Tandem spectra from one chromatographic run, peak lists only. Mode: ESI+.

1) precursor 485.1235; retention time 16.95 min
strong (>30%): 107.0740 126.1115 198.9700 211.0861 213.1703 319.8834 331.1800 338.1927 350.0138 379.1558 407.7852 412.0525 415.1814 442.3089 447.3989 461.8394 471.9886 473.9927 482.2920 482.7868 483.3917

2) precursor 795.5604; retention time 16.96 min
strong (>30%): 198.1007 226.9536 227.9472 307.9684 320.7383 362.9240 452.8544 455.3015 489.8875 513.3596 527.1597 551.3672 660.0837 660.7878 697.0825 726.9861 755.2515 791.5988 792.6002

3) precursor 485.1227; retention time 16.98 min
strong (>30%): 129.8628 173.0156 216.9238 226.9630 245.0325 266.9649 276.1809 338.9586 339.3654 351.1472 357.0721 357.2790 357.3487 358.3445 361.3686 369.7095 387.4364 390.2071 399.1826 422.6610 423.7993 430.2234 434.1873 442.2951 451.7673 452.9059 457.4451 457.6920 463.7582 472.5473 475.6718 482.2358 482.2870 482.8023 482.9135 483.2939

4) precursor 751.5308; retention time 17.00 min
strong (>30%): 147.1841 214.1862 218.8661 226.9526 294.1534 311.9287 323.2534 331.2317 371.8484 388.8484 420.2795 455.3242 469.9211 489.8361 508.8705 585.8003 654.5237 658.1439 671.3831 678.8089 704.5451 704.5933 709.3880 728.8621 737.9387 748.4919 749.5028

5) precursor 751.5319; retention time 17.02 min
strong (>30%): 78.0637 251.2686 253.1335 265.9613 316.1363 323.2463 329.2677 362.9333 363.1305 404.9458 435.8649 455.3155 492.6769 566.9083 568.7342 583.8751 619.1483 620.8282 680.9319 687.1249 709.3765 714.9789 726.4194 735.1138 738.9285 747.4578 747.5609 749.4974

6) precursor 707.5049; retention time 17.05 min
strong (>30%): 114.0526 139.1099 175.0320 226.9447 247.8569 258.2441 268.2617 285.2406 293.2286 300.2707 305.2516 309.2415 344.7247 371.1459 402.3820 428.2646 480.8775 563.5090 564.5158 565.4885 566.1259 566.5059 567.8936 596.9798 599.4332 620.5844 639.9404 645.4199 653.2047 661.4301 665.4081 665.9114 699.6486 704.5286 705.5369 705.7755

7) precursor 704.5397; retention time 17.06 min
strong (>30%): 109.1019 129.9853 159.1275 176.0604 186.1272 192.0357 226.9448 260.8284 294.2793 363.9155 387.2635 401.2928 417.9198 448.7856 550.3917 563.5096 564.5087 565.5111 566.8946 571.4801 591.0328 630.5101 692.2836 702.5349 702.5873 703.0076

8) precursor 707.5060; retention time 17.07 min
strong (>30%): 61.0236 223.1379 233.2299 237.1980 245.1910 430.9124 476.0618 563.5043 564.5011 565.4777 566.4836 643.3954 647.4481 658.7140 673.8639 694.1219 703.9282 705.1417
medium (5-30%): 92.1220 96.0914 158.9641 221.0824 240.2454 273.8009 355.2949 441.2820 446.8896 454.2870 561.0222 593.9823 650.3989 660.5439 688.6584 704.9023 705.1930 705.5291

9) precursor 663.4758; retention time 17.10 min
strong (>30%): 200.9486 226.9456 265.9574 305.2572 329.8703 378.2032 385.2647 402.2180 416.9759 440.9562 443.7105 532.9518 569.8677 600.4563 607.3869 624.9694 659.5469 661.4546

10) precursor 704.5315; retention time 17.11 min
strong (>30%): 151.1507 159.9670 186.8963 226.9509 240.2393 273.1526 313.2651 316.0471 355.2838 356.2986 362.9386 369.2538 387.2675 401.3164 430.9126 491.2410 528.3213 563.4951 564.4822 564.5258 566.4686 611.6765 677.4027 698.1236 700.5078 701.1664 702.0995 702.6956

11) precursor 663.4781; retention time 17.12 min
strong (>30%): 158.9618 263.1348 273.0508 291.0616 357.1509 371.2493 395.1960 425.9529 428.3592 474.5393 493.1577 495.3080 529.2324 539.3440 544.2128 544.7097 597.5049 599.4670 661.4473 661.7831

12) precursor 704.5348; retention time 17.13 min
strong (>30%): 135.1155 137.1363 158.9631 206.1020 207.1405 226.9474 282.2868 315.1068 369.2631 373.2614 374.8859 383.2774 385.2220 389.7706 404.3085 430.9052 453.3420 472.9149 503.3042 563.5166 564.5165 565.4534 566.5467 610.7764 633.0962 634.9619 643.5199 665.1307 686.6498 704.5256
medium (5-30%): 565.4991 660.4524

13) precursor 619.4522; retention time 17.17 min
strong (>30%): 86.1033 158.9693 223.1500 230.9288 231.0589 248.9986 310.2220 311.8542 316.9784 336.2558 350.6995 351.1618 373.1306 375.2866 389.1970 403.0647 426.0842 444.9986 491.8104 502.0947 531.2808 554.8594 571.4511 575.0059 577.1699 599.7836 601.5905 616.3075 617.1094 617.4297 617.4791

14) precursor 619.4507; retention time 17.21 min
strong (>30%): 173.0732 177.1369 201.2113 202.2063 271.7633 315.1600 317.9965 325.0124 339.2885 361.0434 411.6896 416.8754 451.1626 467.3354 479.5561 506.5872 515.0438 533.7476 552.0646 553.2298 568.4345 572.7894 581.1171 592.2868 605.8631 608.4476 611.6379 611.9678 614.0966 616.4613 616.5799 616.8848 617.4203 617.4599 617.6379

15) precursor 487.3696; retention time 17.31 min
strong (>30%): 197.1019 200.8696 201.0078 226.9417 257.2469 281.9156 295.0921 296.8315 301.2645 320.9487 334.2441 339.3467 377.7079 386.3828 411.3782 418.8394 445.2252 452.7868

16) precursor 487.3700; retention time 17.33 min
strong (>30%): 137.1147 173.0809 250.9023 265.1370 297.0065 324.1479 325.7840 334.1423 341.3442 341.7856 352.8870 353.1338 376.8691 404.9689 407.3354 408.1030 419.1287 467.9332 469.2903 480.7069 484.2918 485.1173 485.2930 485.4795

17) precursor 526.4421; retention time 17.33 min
strong (>30%): 119.0152 185.1996 191.1705 199.1189 213.9324 217.1055 358.3479 509.4067
medium (5-30%): 133.0918 195.1370 261.8739 275.7608 328.2133 347.1602 437.1654 467.2790 482.8606 510.4101 510.4644 516.5847

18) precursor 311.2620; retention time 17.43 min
strong (>30%): 135.1222 141.1310 161.0991 177.1471 219.8676 256.2516 281.1973 309.1874 309.2016 309.2077

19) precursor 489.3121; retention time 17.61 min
strong (>30%): 141.9052 166.0909 192.9355 205.2140 207.1259 225.0177 226.9507 246.1298 366.6764 373.1955 414.4190 433.3738 437.9017 448.2241 449.1768 463.9373 464.3146 477.3304 479.3196 486.8275 487.3448
medium (5-30%): 158.9716 204.1861 403.9037 409.3418 432.9803 486.3782 487.1185 487.4542

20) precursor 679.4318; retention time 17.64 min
strong (>30%): 95.0854 105.9607 123.9462 146.9858 202.9992 294.9417 301.1781 309.1257 311.2780 312.2971 369.2667 377.2207 379.3109 412.3638 419.2183 426.3922 439.1984 530.8679 535.4588 537.5333 538.4882 583.2005 589.1515 616.5692 639.3810 650.4347 659.5522 668.4503 669.4849 676.4521 677.4381 677.4923 677.5685

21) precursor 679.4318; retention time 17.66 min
strong (>30%): 163.1137 219.1826 233.1722 323.1881 325.0908 345.1937 393.7844 400.2285 474.9508 491.3820 520.2141 526.9130 537.4824 538.4656 538.4979 539.3804 589.6973 596.3859 604.3640 608.8198 626.7118 637.9625 645.6415 646.6078 659.4550 663.6013 672.9395 675.9994 676.4791 676.9674 677.3909 677.4443
medium (5-30%): 677.6615

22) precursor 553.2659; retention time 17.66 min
strong (>30%): 163.0172 175.1187 419.1802 420.2742 428.6595 447.2810 475.4150 488.2942 495.3031 508.3259 517.8291 521.3904 532.3958 533.3928 550.3862 550.6223 551.1055 551.6243

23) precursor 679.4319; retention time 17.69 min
strong (>30%): 146.1172 147.1208 200.1676 226.9485 267.0944 303.0042 311.2882 323.1807 356.8156 369.2802 380.2414 394.8947 404.9043 409.8251 430.8914 437.8559 537.4894 576.9826 579.0114 611.3658 643.3824 658.6369 674.8144 675.4297 677.3398 677.4402
medium (5-30%): 657.6098

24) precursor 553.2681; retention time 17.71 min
strong (>30%): 115.9605 158.9566 180.0010 205.0432 251.1134 294.9246 296.8932 347.7314 347.8947 348.9944 353.0963 355.2837 362.7997 363.9303 364.6558 366.7339 381.7762 419.1939 436.2294 447.4736 461.3178 487.1471 515.3005 527.9852 530.0106 535.4818 537.0396 540.7357 550.2556 550.6277 550.9958 551.3396 551.6311

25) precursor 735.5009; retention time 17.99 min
strong (>30%): 135.0368 140.8476 143.8156 196.1671 217.1085 226.9549 244.8485 309.2063 338.1563 363.3043 370.8543 407.9744 442.2655 451.0903 455.2980 503.1657 520.3189 533.3243 534.1243 591.4823 598.2444 609.1297 616.5596 639.4166 660.1047 667.0568 681.5534 690.1954 731.5127 731.6897 732.6321 733.5181

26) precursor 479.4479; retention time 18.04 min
strong (>30%): 125.1086 239.1517 301.9524 421.3605 423.3712 434.8922 441.2800 459.4305 461.4270 462.4275 477.4265
medium (5-30%): 187.1494 225.1363 227.1540 241.7286 267.1012 321.3277 378.2574 387.8044 398.3119 400.2407 405.3535 413.1888 413.7635 422.3568 437.8440 464.3838 474.0797 477.2832 477.3243 477.3559

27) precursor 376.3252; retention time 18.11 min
strong (>30%): 126.9739 141.9958 189.1510 195.1347 210.0471 213.1622 233.1486 234.9939 237.9995 239.9895 279.1263 302.1883 306.1628 315.1603 342.3791 343.1750 358.0663 372.8855

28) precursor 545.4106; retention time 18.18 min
strong (>30%): 545.4033
medium (5-30%): 173.0102 173.0809 217.1026 224.0577 246.0333 272.2456 295.0614 296.9036 311.2601 356.2336 357.1508 381.0263 391.1705 399.2127 405.1612 408.7345 442.3156 468.7731 470.5243 477.2050 480.9819 489.3065 500.0276 511.4227 525.2882 535.2610 542.5656 543.2891 543.3758 543.4933

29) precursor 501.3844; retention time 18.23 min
strong (>30%): 173.0811 184.8858 226.9593 233.1088 263.1447 304.3715 317.9611 320.7923 333.2629 337.1400 361.3347 362.2773 371.1652 376.2207 386.3207 391.9744 399.2185 400.2231 410.3178 416.1559 441.2959 447.3449 449.7138 457.1983 485.2564 498.3517 499.2927 499.3703

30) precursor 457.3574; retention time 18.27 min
strong (>30%): 455.3130
medium (5-30%): 106.9607 154.0147 163.1468 175.1450 211.1439 211.1815 217.1024 239.0900 277.0909 302.2428 314.2803 320.9949 331.2090 348.1174 351.2623 371.0419 375.0743 391.1309 398.3752 403.2722 411.8424 423.7372 437.3066 437.4315 438.4061 454.6732 455.0679 455.2666

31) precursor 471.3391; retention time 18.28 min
strong (>30%): 471.3327
medium (5-30%): 129.9897 170.1450 230.2638 265.9541 266.0028 304.9720 343.2219 348.9571 365.1766 392.8371 416.3055 468.2817 468.3678 468.8030 469.3201

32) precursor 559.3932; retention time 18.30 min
strong (>30%): 100.0727 108.8462 185.0045 213.1121 216.1709 217.1376 226.9565 249.0894 263.0893 278.9990 307.2388 324.8324 363.2773 393.2158 394.2505 409.2976 439.1105 456.9761 487.4016 489.8213 513.4000 527.3378 531.3904 541.3419 544.5046 545.5919 546.3546 556.4258 557.4063 557.4863

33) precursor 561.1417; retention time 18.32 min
strong (>30%): 559.1285 559.3782
medium (5-30%): 173.0884 499.7461 513.7106 546.5587
weak (<5%): 221.9559 281.2838 287.9622 295.1360 295.8819 339.8338 406.7483 444.3471 496.8938 498.9722 508.7380 523.8557 536.8634 539.7679 543.5894 557.7076 558.9962 559.5198

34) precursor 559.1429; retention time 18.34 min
strong (>30%): 127.1639 163.0320 173.0830 184.9094 185.8877 210.1151 217.1058 218.1090 223.0601 253.8800 254.9848 260.9560 281.0500 284.8128 287.9283 294.1280 301.2014 310.0213 325.2300 333.2651 357.1723 357.2099 365.0807 373.0949 513.3538 521.5892 524.1514 530.2658 545.4420 550.8239 552.5957 555.2375 555.5629 555.8615

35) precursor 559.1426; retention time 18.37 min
strong (>30%): 173.0862 177.1093 226.9838 244.1732 272.7845 302.0701 337.1324 351.1433 360.9524 372.3199 373.3345 377.4529 384.1446 401.3804 413.0514 415.0723 419.1533 441.0693 450.9720 451.8601 455.9094 457.3682 513.2383 513.8337 514.4338 516.3451 524.8688 533.5312 540.2966 541.0833 546.2343 556.3655 557.0793 557.3394 557.4129 557.4764

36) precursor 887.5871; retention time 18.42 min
strong (>30%): 172.0355 180.1804 184.8832 232.9783 286.9882 344.9469 394.8842 413.2746 417.8470 441.2625 455.3125 456.2928 459.8197 469.3085 469.3474 472.3445 480.1626 504.9450 535.3679 566.3491 570.6865 615.9432 655.7156 724.4412 731.7503 798.0635 801.9985 807.0171 840.2066 883.7215 883.8062 884.5773 885.5158 885.5773 885.6359

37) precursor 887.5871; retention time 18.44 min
strong (>30%): 100.0372 115.9630 116.0316 179.0362 197.9724 221.1777 248.1488 251.2371 293.7405 316.1470 363.2709 399.2707 408.3098 413.2869 414.9555 442.3041 445.3817 455.2816 459.0519 477.4452 487.9878 501.4004 502.8587 503.1980 503.2962 671.3522 689.1672 715.1824 725.4979 748.4757 803.7865 838.7076 883.5553 884.7389 885.5656 885.6895

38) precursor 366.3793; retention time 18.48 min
strong (>30%): 153.1641 179.8492 191.1781 268.2577 296.2900 331.3476 337.3887 349.3472
medium (5-30%): 97.9225 100.9389 109.0999 114.0845 128.1156 135.1122 137.1335 151.0237 156.1416 156.1764 176.9358 181.0041 193.1628 208.2077 209.1928 209.2170 211.1676 228.1907 228.8651 235.2365 254.2428 254.8970 264.2696 265.2541 275.2690 303.9309 310.3102 364.2649

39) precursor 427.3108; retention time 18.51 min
strong (>30%): 123.9420 173.0811 183.0474 184.0532 215.0957 218.9748 226.2289 306.9115 311.2967 312.2905 314.2843 317.7694 321.1987 324.3117 358.1599 360.2194 366.3642 368.3622 371.1651 385.1668 385.2339 387.1622 388.3457 389.0363 421.9657 424.3435 425.2088 425.3067

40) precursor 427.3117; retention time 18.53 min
strong (>30%): 427.3060
medium (5-30%): 158.9595 167.9407 172.1189 184.8886 226.9541 238.8967 257.1580 295.8350 312.7832 319.9477 345.2794 346.1343 349.3409 351.9311 356.0163 357.1476 366.3691 368.3868 383.3770 385.2420 386.1723 402.0071 425.2882 425.3621 425.4031
weak (<5%): 371.1533

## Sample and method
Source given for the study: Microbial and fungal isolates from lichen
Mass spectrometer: maXis
Sample: material: agar culture extract
Project: Lichen isolates
